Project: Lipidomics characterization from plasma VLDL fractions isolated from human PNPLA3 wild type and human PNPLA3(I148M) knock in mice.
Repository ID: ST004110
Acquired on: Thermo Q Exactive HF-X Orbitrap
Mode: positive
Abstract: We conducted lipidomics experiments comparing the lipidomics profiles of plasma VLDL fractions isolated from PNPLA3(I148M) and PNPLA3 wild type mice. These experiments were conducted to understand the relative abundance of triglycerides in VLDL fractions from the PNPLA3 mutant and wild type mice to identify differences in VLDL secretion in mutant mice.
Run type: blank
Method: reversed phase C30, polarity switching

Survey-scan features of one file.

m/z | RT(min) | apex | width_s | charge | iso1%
406.3107 | 21.03 | 3.0e5 | 6 | - | -
248.1240 | 21.03 | 2.1e5 | 8 | - | -
263.1491 | 21.03 | 2.1e5 | 10 | - | -
261.1961 | 21.03 | 1.8e5 | 6 | - | -
248.1352 | 21.04 | 2.1e5 | 31 | - | -
341.1931 | 21.04 | 2.1e5 | 11 | - | -
440.3136 | 21.04 | 2.0e5 | 7 | - | -
335.9779 | 21.06 | 2.4e5 | 10 | - | -
216.0531 | 21.07 | 3.1e5 | 4 | - | -
757.6932 | 21.07 | 2.3e5 | 18 | - | -
860.7662 | 21.07 | 2.2e5 | 6 | - | -
265.2385 | 21.07 | 2.2e5 | 34 | - | -
746.5631 | 21.07 | 2.1e5 | 10 | - | -
573.5720 | 21.09 | 4.8e5 | 44 | - | -
679.6350 | 21.09 | 3.7e5 | 100 | - | -
1972.5387 | 21.09 | 3.6e5 | 3 | 1 | 95
323.1825 | 21.09 | 2.5e5 | 10 | - | -
283.2127 | 21.10 | 2.9e5 | 24 | - | -
319.2841 | 21.10 | 2.5e5 | 51 | - | -
311.2558 | 21.10 | 2.4e5 | 10 | - | -
211.0965 | 21.10 | 2.3e5 | 13 | - | -
1126.1217 | 21.10 | 2.0e5 | 5 | - | -
786.8261 | 21.10 | 1.9e5 | 10 | - | -
615.4875 | 21.12 | 2.4e5 | 30 | - | -
562.5751 | 21.12 | 2.2e5 | 19 | - | -
1043.0296 | 21.12 | 2.0e5 | 5 | - | -
735.6375 | 21.13 | 2.6e5 | 53 | - | -
496.3845 | 21.13 | 2.2e5 | 16 | - | -
574.5754 | 21.13 | 2.0e5 | 16 | - | -
796.7394 | 21.14 | 4.1e5 | 13 | - | -
237.1334 | 21.14 | 2.7e5 | 41 | - | -
323.1450 | 21.14 | 2.4e5 | 28 | - | -
680.6381 | 21.14 | 2.0e5 | 5 | - | -
785.6883 | 21.16 | 4.1e5 | 39 | - | -
266.1472 | 21.16 | 2.7e5 | 27 | - | -
469.3929 | 21.16 | 2.3e5 | 30 | - | -
309.1304 | 21.16 | 2.3e5 | 24 | - | -
1266.1329 | 21.16 | 2.1e5 | 7 | - | -
453.3253 | 21.16 | 1.7e5 | 8 | - | -
506.5126 | 21.17 | 2.0e5 | 9 | - | -
240.1453 | 21.19 | 1.8e5 | 6 | - | -
740.5776 | 21.20 | 3.2e5 | 90 | - | -
757.6936 | 21.20 | 2.5e5 | 25 | - | -
400.3214 | 21.20 | 2.1e5 | 8 | - | -
226.1297 | 21.20 | 2.1e5 | 10 | - | -
309.2031 | 21.20 | 2.0e5 | 13 | - | -
822.7551 | 21.22 | 4.5e5 | 14 | - | -
231.1351 | 21.22 | 2.9e5 | 22 | - | -
293.2696 | 21.22 | 2.1e5 | 17 | - | -
332.1490 | 21.22 | 1.8e5 | 5 | - | -
730.6583 | 21.23 | 2.8e5 | 20 | - | -
219.1450 | 21.23 | 2.6e5 | 39 | - | -
644.4945 | 21.23 | 2.3e5 | 11 | - | -
337.2342 | 21.23 | 1.9e5 | 10 | - | -
307.2489 | 21.25 | 2.1e5 | 15 | - | -
280.1756 | 21.26 | 2.3e5 | 11 | - | -
629.6346 | 21.26 | 2.3e5 | 17 | - | -
848.7705 | 21.28 | 4.0e5 | 17 | 1 | 78
582.5644 | 21.28 | 2.9e5 | 24 | - | -
531.5251 | 21.28 | 2.5e5 | 39 | - | -
248.1240 | 21.28 | 2.4e5 | 24 | - | -
744.6729 | 21.29 | 4.5e5 | 252 | - | -
588.5912 | 21.29 | 2.7e5 | 31 | - | -
203.1389 | 21.29 | 2.5e5 | 38 | - | -
1027.9135 | 21.29 | 2.3e5 | 14 | - | -
408.3320 | 21.29 | 2.2e5 | 7 | - | -
241.2021 | 21.29 | 2.1e5 | 17 | - | -
645.6308 | 21.30 | 2.7e5 | 57 | - | -
745.6973 | 21.30 | 2.6e5 | 12 | - | -
313.9961 | 21.30 | 2.5e5 | 27 | - | -
425.3660 | 21.30 | 2.3e5 | 22 | - | -
341.1113 | 21.30 | 2.2e5 | 10 | - | -
240.1705 | 21.30 | 2.1e5 | 9 | - | -
257.1606 | 21.30 | 2.1e5 | 10 | - | -
270.1425 | 21.30 | 1.8e5 | 7 | - | -
722.7210 | 21.32 | 2.9e5 | 24 | - | -
670.6320 | 21.32 | 2.8e5 | 8 | - | -
621.6219 | 21.32 | 2.6e5 | 14 | - | -
680.6738 | 21.32 | 2.2e5 | 10 | - | -
577.5128 | 21.33 | 2.6e5 | 23 | - | -
758.7943 | 21.33 | 2.4e5 | 11 | - | -
320.2556 | 21.33 | 2.2e5 | 7 | - | -
227.1867 | 21.33 | 2.2e5 | 12 | - | -
453.3980 | 21.33 | 2.1e5 | 10 | - | -
438.2274 | 21.35 | 2.7e5 | 10 | - | -
219.0858 | 21.35 | 2.3e5 | 7 | - | -
263.1490 | 21.35 | 2.3e5 | 13 | - | -
409.1981 | 21.36 | 2.6e5 | 36 | - | -
212.1492 | 21.36 | 2.3e5 | 55 | - | -
329.1934 | 21.36 | 2.2e5 | 34 | - | -
430.3639 | 21.36 | 2.2e5 | 13 | - | -
941.9670 | 21.38 | 3.0e5 | 10 | - | -
746.5626 | 21.38 | 2.1e5 | 7 | - | -
786.8258 | 21.39 | 2.3e5 | 11 | - | -
295.2490 | 21.39 | 1.8e5 | 5 | - | -
815.7162 | 21.41 | 2.4e5 | 23 | - | -
345.1883 | 21.41 | 2.2e5 | 18 | - | -
714.6593 | 21.41 | 2.0e5 | 10 | - | -
810.7533 | 21.42 | 3.9e5 | 12 | - | -
309.2277 | 21.42 | 3.2e5 | 46 | - | -
